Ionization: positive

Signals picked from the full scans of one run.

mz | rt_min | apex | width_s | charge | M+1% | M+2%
113.939 | 0.15 | 1.0e1 | 16 | - | - | -
119.954 | 0.15 | 4.1e0 | 10 | - | - | -
298.848 | 0.17 | 9.1e0 | 9 | - | - | -
185.991 | 0.19 | 1.3e1 | 7 | - | - | -
302.851 | 0.19 | 1.0e1 | 9 | - | - | -
144.968 | 0.20 | 1.9e1 | 10 | - | - | -
291.890 | 0.20 | 1.1e1 | 12 | - | - | -
124.959 | 0.20 | 1.1e1 | 3 | - | - | -
108.964 | 0.20 | 1.0e1 | 8 | - | - | -
101.505 | 0.20 | 9.1e0 | 14 | - | - | -
153.122 | 0.20 | 3.0e0 | 8 | - | - | -
117.961 | 0.22 | 2.8e1 | 10 | - | - | -
306.890 | 0.22 | 1.6e1 | 11 | - | - | -
116.950 | 0.22 | 9.1e0 | 5 | - | - | -
112.957 | 0.22 | 7.1e0 | 15 | - | - | -
110.976 | 0.24 | 1.1e1 | 18 | - | - | -
221.087 | 0.24 | 8.1e0 | 9 | - | - | -
435.742 | 0.25 | 5.1e0 | 14 | - | - | -
102.963 | 0.27 | 1.2e1 | 16 | - | - | -
195.905 | 0.29 | 5.1e0 | 8 | - | - | -
147.952 | 0.31 | 1.9e1 | 11 | - | - | -
126.970 | 0.34 | 1.1e1 | 11 | - | - | -
108.960 | 0.34 | 7.1e0 | 8 | - | - | -
117.956 | 0.36 | 1.9e1 | 7 | - | - | -
113.966 | 0.36 | 1.3e1 | 11 | - | - | -
223.063 | 0.37 | 1.7e1 | 6 | - | - | -
158.005 | 0.37 | 8.1e0 | 3 | - | - | -
101.010 | 0.37 | 4.1e0 | 15 | - | - | -
109.966 | 0.39 | 9.1e0 | 5 | - | - | -
250.862 | 0.39 | 8.1e0 | 8 | - | - | -
185.988 | 0.41 | 1.5e1 | 8 | - | - | -
101.006 | 0.41 | 8.1e0 | 8 | - | - | -
135.967 | 0.41 | 6.2e0 | 7 | - | - | -
127.971 | 0.41 | 5.1e0 | 11 | - | - | -
297.864 | 0.42 | 1.0e1 | 8 | - | - | -
297.084 | 0.44 | 2.9e1 | 26 | - | - | -
138.976 | 0.44 | 2.1e1 | 29 | - | - | -
178.992 | 0.44 | 1.4e1 | 4 | - | - | -
261.862 | 0.44 | 7.1e0 | 9 | - | - | -
146.959 | 0.46 | 1.8e1 | 8 | - | - | -
